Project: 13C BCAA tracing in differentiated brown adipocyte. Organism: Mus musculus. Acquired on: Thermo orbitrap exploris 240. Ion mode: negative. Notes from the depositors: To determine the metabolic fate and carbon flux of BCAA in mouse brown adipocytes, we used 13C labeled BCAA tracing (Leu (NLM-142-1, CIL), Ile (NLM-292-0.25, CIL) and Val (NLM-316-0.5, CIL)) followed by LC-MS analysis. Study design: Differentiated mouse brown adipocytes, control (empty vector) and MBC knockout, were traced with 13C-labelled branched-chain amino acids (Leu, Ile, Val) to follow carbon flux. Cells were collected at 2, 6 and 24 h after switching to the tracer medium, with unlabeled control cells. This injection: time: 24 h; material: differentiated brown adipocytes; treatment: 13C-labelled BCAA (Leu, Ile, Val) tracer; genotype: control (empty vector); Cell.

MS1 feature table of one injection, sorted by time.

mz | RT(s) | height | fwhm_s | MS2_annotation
295.1375 | 36 | 1.3e6 | 3 |
313.0787 | 37 | 1.3e7 | 3 |
267.1392 | 37 | 7.0e6 | 3 | C18H19O2-
355.2274 | 37 | 6.4e6 | 4 | C23H31O3-
225.0721 | 37 | 5.1e6 | 3 | C8H18O3PS-
423.0577 | 37 | 2.7e6 | 3 |
373.0449 | 37 | 2.0e6 | 3 |
314.0777 | 37 | 2.0e6 | 3 |
315.0756 | 37 | 1.9e6 | 3 |
211.1340 | 37 | 1.8e6 | 3 |
202.0788 | 38 | 3.9e8 | 7 |
170.9855 | 38 | 1.5e8 | 3 |
434.2659 | 38 | 8.9e7 | 3 |
374.2445 | 38 | 5.9e7 | 3 |
239.0598 | 38 | 3.9e7 | 3 |
223.0285 | 38 | 7.2e6 | 3 |
112.9881 | 38 | 6.9e6 | 14 | C4HO4-
240.0594 | 38 | 5.8e6 | 3 |
359.0472 | 38 | 2.2e6 | 3 |
255.9632 | 38 | 1.3e6 | 3 |
437.2405 | 39 | 2.2e7 | 3 |
410.2214 | 39 | 6.8e6 | 3 |
146.9660 | 39 | 6.4e6 | 10 |
158.0612 | 39 | 4.3e6 | 3 | Indole-3-acetaldehyde, C10H9NO [M-H]-
481.2022 | 39 | 2.7e6 | 3 | C31H29O5-
259.1116 | 39 | 1.9e6 | 4 |
82.9541 | 39 | 1.3e6 | 5 |
246.0079 | 41 | 1.3e6 | 4 | C8H8NO6S-
473.2181 | 42 | 3.9e7 | 4 |
227.1079 | 42 | 1.4e7 | 3 | C15H15O2-
239.1290 | 42 | 1.4e7 | 3 | C13H19O4-
165.0409 | 42 | 1.4e7 | 3 |
151.0401 | 42 | 5.0e6 | 4 |
119.9761 | 42 | 4.6e6 | 6 | C2H2NO3S-
195.1391 | 42 | 1.8e6 | 4 |
166.0404 | 42 | 1.4e6 | 4 |
171.1391 | 43 | 3.8e7 | 3 |
185.1547 | 43 | 5.5e6 | 3 |
121.0296 | 43 | 5.2e6 | 3 |
135.0452 | 43 | 4.8e6 | 3 |
199.1703 | 43 | 1.4e6 | 3 |
196.0252 | 43 | 1.4e6 | 4 |
202.0788 | 43 | 3.8e8 | 3 |
255.2331 | 43 | 1.3e8 | 3 |
283.2644 | 43 | 4.3e7 | 3 |
251.1419 | 43 | 4.1e7 | 3 | C11H24O4P-
281.2488 | 43 | 2.3e7 | 4 |
253.2175 | 43 | 1.2e7 | 5 |
237.1262 | 43 | 5.0e6 | 3 | C10H22O4P-
490.3023 | 43 | 4.6e6 | 3 |
351.2203 | 43 | 4.6e6 | 3 |
80.9652 | 43 | 4.0e6 | 3 |
241.2175 | 43 | 3.9e6 | 3 |
110.9758 | 43 | 3.9e6 | 3 |
337.2363 | 43 | 2.5e6 | 3 |
155.9774 | 43 | 2.3e6 | 3 |
213.1860 | 43 | 1.7e6 | 3 |
379.2520 | 43 | 1.7e6 | 4 |
269.2488 | 43 | 1.6e6 | 3 |
277.1810 | 43 | 1.5e6 | 5 |
228.2051 | 43 | 1.5e6 | 3 |
203.0743 | 43 | 1.4e6 | 3 |
415.3214 | 43 | 1.3e6 | 3 |
141.0170 | 44 | 5.5e6 | 23 |
293.1761 | 44 | 3.6e6 | 6 |
217.0031 | 44 | 1.4e6 | 5 |
182.0459 | 45 | 1.9e7 | 4 |
209.9491 | 45 | 3.4e6 | 5 |
231.9436 | 45 | 1.3e6 | 4 |
223.1105 | 46 | 3.0e6 | 23 | C9H20O4P-
204.9812 | 47 | 3.2e6 | 6 | C6H5O6S-
157.1234 | 48 | 9.1e6 | 5 | C9H17O2-
143.1078 | 48 | 1.5e6 | 13 |
163.0401 | 48 | 4.1e6 | 11 |
135.0759 | 48 | 4.1e6 | 2 |
89.0244 | 49 | 1.4e6 | 27 | C3H5O3-
129.0558 | 50 | 7.0e6 | 3 | C6H9O3-
112.9881 | 50 | 4.5e6 | 5 |
351.2204 | 50 | 1.5e6 | 6 |
202.9673 | 51 | 9.4e6 | 13 | C8H5Cl2O2-
220.0535 | 54 | 1.6e6 | 4 |
199.1705 | 54 | 1.4e6 | 4 |
146.9660 | 55 | 3.0e6 | 4 |
190.9487 | 55 | 1.6e6 | 4 |
129.0576 | 55 | 1.4e6 | 11 | C6H9O3-
135.0759 | 56 | 2.0e8 | 3 |
115.0038 | 56 | 1.4e6 | 6 |
220.0535 | 57 | 1.7e6 | 5 |
134.0727 | 58 | 1.3e7 | 5 |
217.0790 | 58 | 2.9e6 | 10 |
135.0759 | 59 | 2.7e8 | 6 |
129.0558 | 59 | 8.8e7 | 10 | C6H9O3-
122.9759 | 59 | 1.2e7 | 5 | C2H3O4S-
157.1234 | 59 | 3.4e6 | 3 | C9H17O2-
293.1411 | 59 | 3.4e6 | 6 |
321.2203 | 59 | 2.7e6 | 3 |
287.1210 | 59 | 2.4e6 | 6 |
134.0726 | 59 | 1.4e7 | 6 |
146.9660 | 59 | 3.2e6 | 5 |
135.0724 | 60 | 1.8e6 | 7 |
122.9759 | 61 | 1.6e7 | 4 | C2H3O4S-
141.0170 | 61 | 2.0e6 | 23 |
347.0162 | 61 | 1.7e6 | 6 |
135.0797 | 61 | 1.4e6 | 10 |
130.0593 | 62 | 3.2e6 | 5 |
202.0717 | 62 | 1.5e6 | 16 |
135.0759 | 64 | 1.6e8 | 6 |
193.9491 | 64 | 1.4e6 | 4 |
209.0948 | 65 | 2.0e6 | 8 | C8H18O4P-
129.0195 | 65 | 1.3e6 | 4 | C5H5O4-
144.9618 | 66 | 1.9e7 | 6 |
188.9561 | 66 | 1.9e6 | 11 |
188.9453 | 66 | 1.6e6 | 9 |
190.9427 | 66 | 1.2e6 | 6 |
270.9548 | 67 | 1.6e6 | 47 |
203.0742 | 67 | 1.3e6 | 15 |
380.9072 | 68 | 5.6e6 | 9 |
402.8893 | 68 | 5.4e6 | 11 |
378.9102 | 68 | 4.2e6 | 9 |
400.8922 | 68 | 4.1e6 | 11 |
209.0948 | 68 | 3.2e6 | 3 | C8H18O4P-
273.9294 | 68 | 2.2e6 | 44 |
202.0788 | 69 | 3.0e8 | 30 |
188.9516 | 69 | 2.7e8 | 11 | C7H3Cl2O2-
192.9457 | 69 | 2.9e7 | 11 |
144.9618 | 69 | 2.0e7 | 6 |
148.9559 | 69 | 2.2e6 | 10 |
190.9431 | 69 | 1.7e6 | 6 |
120.0569 | 70 | 7.8e6 | 3 |
202.0739 | 71 | 2.0e6 | 10 |
80.9169 | 72 | 1.5e7 | 5 |
78.9189 | 72 | 1.4e7 | 5 |
130.0591 | 72 | 2.1e6 | 4 |
235.0825 | 72 | 1.9e6 | 15 | C9H15O7-
122.9759 | 73 | 3.6e7 | 8 | C2H3O4S-
115.0401 | 73 | 1.1e7 | 3 | C5H7O3-
140.9864 | 73 | 1.9e6 | 8 | C2H5O5S-
135.0759 | 74 | 1.2e8 | 8 |
115.0402 | 74 | 2.2e7 | 5 | C5H7O3-
134.0726 | 74 | 6.3e6 | 11 |
124.9716 | 74 | 1.6e6 | 13 |
202.0515 | 74 | 1.4e6 | 10 |
129.0558 | 75 | 3.8e7 | 3 |
120.0569 | 76 | 1.3e8 | 3 |
209.0949 | 77 | 6.1e6 | 12 | C8H18O4P-
119.0536 | 77 | 5.0e6 | 30 |
122.9758 | 79 | 4.9e7 | 5 | C2H3O4S-
135.0794 | 79 | 1.3e6 | 9 |
120.0569 | 80 | 1.2e8 | 4 |
276.1454 | 80 | 6.3e6 | 15 |
135.0759 | 81 | 1.2e8 | 10 |
146.9660 | 81 | 3.0e6 | 16 |
140.9864 | 82 | 2.4e6 | 9 | C2H5O5S-
141.0170 | 82 | 1.5e6 | 5 |
122.9758 | 83 | 5.0e7 | 5 | C2H3O4S-
129.0558 | 83 | 3.6e7 | 4 | C6H9O3-
223.0824 | 85 | 9.8e6 | 11 | C8H15O7-
140.9864 | 85 | 2.3e6 | 18 | C2H5O5S-
89.0244 | 85 | 1.3e6 | 30 | C3H5O3-
204.9643 | 86 | 1.9e6 | 19 |
202.9673 | 86 | 3.2e6 | 17 |
112.9879 | 86 | 2.6e6 | 23 |
141.0170 | 86 | 1.4e6 | 9 |
202.0788 | 89 | 2.0e8 | 18 |
120.0569 | 89 | 1.1e8 | 3 |
144.9618 | 90 | 9.1e6 | 12 |
207.9534 | 90 | 2.6e6 | 32 |
120.0569 | 91 | 1.2e8 | 12 |
115.0402 | 91 | 2.2e7 | 12 | C5H7O3-
146.9589 | 93 | 5.8e6 | 14 |
135.0760 | 93 | 3.1e6 | 9 |
188.9547 | 93 | 2.5e6 | 3 |
146.9660 | 93 | 2.4e6 | 9 |
265.1576 | 93 | 2.3e6 | 16 | C12H26O4P-
122.9758 | 95 | 4.1e7 | 13 | C2H3O4S-
111.0201 | 97 | 1.5e6 | 3 |
404.8863 | 98 | 1.3e6 | 19 |
170.9969 | 99 | 6.3e6 | 6 | C3H7O6S-
120.0569 | 100 | 1.1e8 | 6 |
115.0402 | 100 | 2.1e7 | 6 | C5H7O3-
189.9550 | 100 | 9.8e6 | 19 |
191.9520 | 100 | 6.4e6 | 24 |
400.8922 | 100 | 2.2e6 | 19 |
380.9072 | 100 | 1.6e6 | 17 |
202.0732 | 100 | 1.5e6 | 17 |
378.9102 | 100 | 1.3e6 | 17 |
202.0852 | 100 | 1.3e6 | 10 |
133.0507 | 101 | 1.6e6 | 4 |
202.0738 | 101 | 1.3e6 | 7 |
122.9758 | 103 | 3.4e7 | 6 | C2H3O4S-
111.0201 | 103 | 3.3e6 | 6 |
112.9878 | 104 | 2.0e6 | 8 |
133.0507 | 104 | 1.8e6 | 3 |
166.0510 | 105 | 3.2e6 | 3 | Pyridoxal, C8H9NO3 [M-H]-
140.9864 | 105 | 1.8e6 | 12 | C2H5O5S-
146.9660 | 106 | 2.4e6 | 17 |
155.0018 | 107 | 1.6e6 | 16 |
141.0170 | 108 | 2.8e6 | 6 |
91.0586 | 110 | 1.7e6 | 7 |
120.0570 | 111 | 4.7e6 | 3 |
